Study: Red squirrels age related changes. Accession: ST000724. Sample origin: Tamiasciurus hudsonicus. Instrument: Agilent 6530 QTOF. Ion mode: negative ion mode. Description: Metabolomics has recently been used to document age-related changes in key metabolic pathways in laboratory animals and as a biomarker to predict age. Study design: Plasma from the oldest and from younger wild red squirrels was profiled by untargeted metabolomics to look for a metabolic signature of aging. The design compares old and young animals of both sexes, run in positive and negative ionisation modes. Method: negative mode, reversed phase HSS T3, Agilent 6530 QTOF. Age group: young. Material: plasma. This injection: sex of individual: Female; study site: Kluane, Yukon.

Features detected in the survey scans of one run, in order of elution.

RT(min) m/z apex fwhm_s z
10.98 197.022 1.2e3 94 -
10.98 134.865 2.1e3 246 -
11.00 385.186 1.5e3 5 1
11.03 149.060 2.1e3 5 -
11.06 207.050 1.6e3 27 -
11.10 179.055 1.2e3 16 -
11.13 321.134 3.7e3 5 1
11.13 207.931 1.6e3 123 -
11.13 441.178 1.5e3 5 -
11.14 485.166 3.0e3 5 1
11.20 219.847 1.2e3 27 -
11.23 359.171 2.4e3 6 1
11.24 203.128 2.2e3 6 -
11.26 207.057 1.5e3 2 -
11.27 413.162 1.2e3 3 -
11.28 171.102 2.6e3 8 -
11.31 242.945 1.2e3 6 -
11.34 413.173 4.0e3 6 1
11.34 423.202 3.4e3 5 1
11.35 242.944 1.7e3 13 -
11.36 361.150 2.3e3 5 -
11.43 207.051 1.3e3 23 -
11.53 248.960 1.2e3 26 -
11.54 485.166 3.0e3 5 1
11.55 219.846 1.3e3 12 -
11.56 177.055 1.7e3 5 -
11.57 173.118 1.2e3 5 -
11.58 243.122 1.5e3 6 -
11.61 199.097 1.6e3 6 -
11.63 451.183 1.3e3 5 -
11.67 525.235 3.3e3 6 1
11.70 527.250 2.0e3 8 1
11.70 345.154 1.6e3 7 -
11.76 509.240 4.0e3 5 -
11.76 359.171 1.4e3 7 -
11.90 248.962 1.3e3 12 -
11.93 227.091 1.9e3 5 -
12.00 273.170 4.0e3 5 1
12.02 130.951 1.3e3 24 -
12.03 359.128 4.0e3 4 -
12.03 279.066 5.1e3 8 1
12.04 527.249 1.8e3 9 1
12.08 457.112 1.5e3 6 -
12.08 361.166 1.2e3 5 -
12.10 347.150 4.3e3 5 1
12.11 441.212 2.1e3 5 1
12.12 219.847 1.2e3 27 -
12.13 427.163 1.9e3 4 1
12.16 525.233 1.3e3 17 -
12.23 273.170 1.9e3 5 1
12.24 345.156 2.3e3 6 -
12.28 157.086 3.1e3 8 1
12.33 221.079 1.4e3 5 -
12.36 178.977 2.8e3 534 -
12.38 525.234 2.1e3 8 1
12.39 242.945 2.0e3 93 -
12.40 509.239 2.4e3 6 1
12.43 341.124 2.7e3 6 1
12.43 331.094 1.2e3 6 -
12.48 171.102 1.2e3 5 -
12.48 527.250 3.4e3 8 1
12.50 221.947 1.8e3 10 -
12.51 207.931 1.5e3 98 -
12.61 427.163 4.5e3 5 1
12.63 509.240 1.8e3 5 1
12.64 341.124 1.2e3 3 -
12.65 130.951 1.3e3 8 -
12.69 541.266 1.6e3 5 1
12.69 130.952 1.4e3 3 -
12.70 525.235 5.0e3 5 1
12.76 527.249 3.1e3 5 1
12.78 229.054 6.2e3 22 1
12.78 507.224 5.8e3 4 1
12.78 329.104 3.5e3 7 1
12.78 215.869 1.7e3 129 -
12.80 413.173 2.1e3 5 1
12.81 423.203 3.4e3 5 1
12.85 219.847 1.5e3 51 -
12.86 209.834 1.3e3 111 -
12.88 361.105 1.2e3 4 -
12.88 371.135 1.6e3 5 1
12.89 248.960 1.4e3 63 -
12.90 525.235 1.3e3 6 1
12.93 509.240 2.7e3 6 1
12.98 173.118 2.6e3 5 -
12.98 130.950 1.6e3 22 -
13.00 273.170 1.2e3 5 -
13.08 423.202 1.6e3 5 -
13.08 413.175 1.3e3 5 -
13.11 242.945 1.6e3 13 -
13.11 207.931 1.5e3 22 -
13.12 511.255 2.7e3 5 1
13.13 507.224 5.2e3 5 1
13.13 235.925 1.2e3 115 -
13.15 331.150 3.1e3 4 1
13.15 110.976 1.3e3 12 -
13.16 190.928 2.1e3 203 -
13.17 445.208 1.7e3 4 1
13.18 385.187 6.3e3 5 1
13.18 530.280 1.9e3 6 1
13.18 223.095 1.2e3 5 -
13.20 537.234 4.9e3 5 1
13.20 265.851 1.5e3 104 -
13.20 341.125 1.4e3 14 -
13.26 134.867 2.0e3 114 -
13.28 248.961 1.4e3 10 -
13.28 200.129 1.3e3 7 -
13.34 213.113 3.9e3 5 1
13.34 248.961 1.3e3 23 -
13.35 269.065 2.2e3 6 1
13.36 269.068 2.0e3 6 1
13.36 207.051 1.4e3 83 -
13.39 242.945 1.7e3 19 -
13.42 427.163 3.3e3 5 1
13.43 140.986 3.6e3 587 -
13.43 257.819 3.2e3 160 -
13.44 130.948 2.0e3 21 -
13.46 291.144 1.2e3 4 -
13.47 188.950 1.2e3 10 -
13.49 425.182 3.4e3 5 1
13.49 207.930 1.7e3 56 -
13.49 203.128 2.5e3 6 -
13.51 207.933 1.3e3 4 -
13.51 209.833 1.3e3 22 -
13.53 429.214 2.3e3 6 1
13.53 223.097 1.6e3 8 -
13.56 411.239 4.6e3 5 1
13.56 401.210 3.6e3 5 1
13.57 530.279 5.6e3 7 1
13.59 422.183 1.8e3 6 1
13.59 273.171 1.3e3 5 -
13.64 175.021 1.2e3 6 -
13.66 213.113 3.2e3 5 1
13.66 409.118 2.3e3 6 -
13.67 471.224 2.2e3 6 1
13.67 173.118 1.7e3 5 -
13.70 359.173 2.6e3 4 1
13.71 325.130 2.6e3 5 -
13.71 359.170 2.4e3 5 1
13.72 311.900 1.7e3 7 -
13.73 149.060 1.5e3 6 -
13.74 217.047 1.6e3 6 -
13.74 309.901 1.6e3 7 -
13.75 185.118 7.6e3 5 1
13.75 345.102 1.3e3 5 -
13.79 387.202 2.6e3 9 1
13.81 513.269 1.4e3 6 1
13.83 331.140 1.4e3 4 -
13.83 479.157 1.2e3 5 -
13.84 465.177 1.4e3 5 -
13.85 375.181 1.9e3 10 1
13.85 179.055 1.2e3 59 -
13.85 256.956 1.2e3 8 -
13.86 130.947 1.9e3 3 -
13.86 242.946 1.4e3 15 -
13.87 290.142 1.4e3 11 -
13.89 303.145 1.9e3 5 -
13.89 493.245 1.4e3 5 1
13.89 221.844 1.2e3 20 -
13.91 385.187 2.3e3 5 -
13.91 411.088 1.7e3 16 1
13.98 509.239 3.1e3 5 1
14.01 513.270 1.8e3 5 1
14.02 493.155 2.1e3 6 1
14.03 263.071 1.9e3 5 -
14.03 475.194 1.6e3 6 1
14.03 207.050 1.3e3 26 -
14.04 424.197 4.8e3 7 1
14.04 331.191 1.9e3 5 -
14.07 303.144 2.1e3 5 1
14.09 259.816 1.2e3 83 -
14.10 242.945 1.7e3 26 -
14.10 207.932 1.2e3 6 -
14.11 219.847 1.5e3 46 -
14.12 493.243 6.5e3 5 1
14.12 721.234 1.9e3 13 -
14.15 415.177 3.8e3 5 1
14.20 290.142 1.9e3 6 -
14.27 207.051 1.4e3 118 -
14.29 265.144 1.2e3 4 -
14.30 146.939 1.3e3 2 -
14.32 271.835 1.1e3 44 -
14.35 228.162 1.6e3 4 -
14.35 130.950 1.6e3 4 -
14.37 667.334 2.8e3 18 1
14.37 228.160 1.3e3 6 -
14.38 327.145 1.2e3 11 -
14.39 207.932 1.3e3 10 -
14.39 164.927 2.4e3 143 -
14.42 509.240 1.4e3 9 1
14.44 521.237 2.0e3 5 1
14.45 221.843 1.4e3 48 -
14.47 173.117 1.7e3 7 -
14.48 263.071 1.4e3 7 -
14.48 146.937 1.2e3 8 -
14.49 451.197 1.4e3 5 -
14.51 219.847 1.7e3 80 -
14.59 347.187 2.2e3 5 1
14.60 377.196 3.9e3 5 1
14.61 146.941 1.3e3 11 -
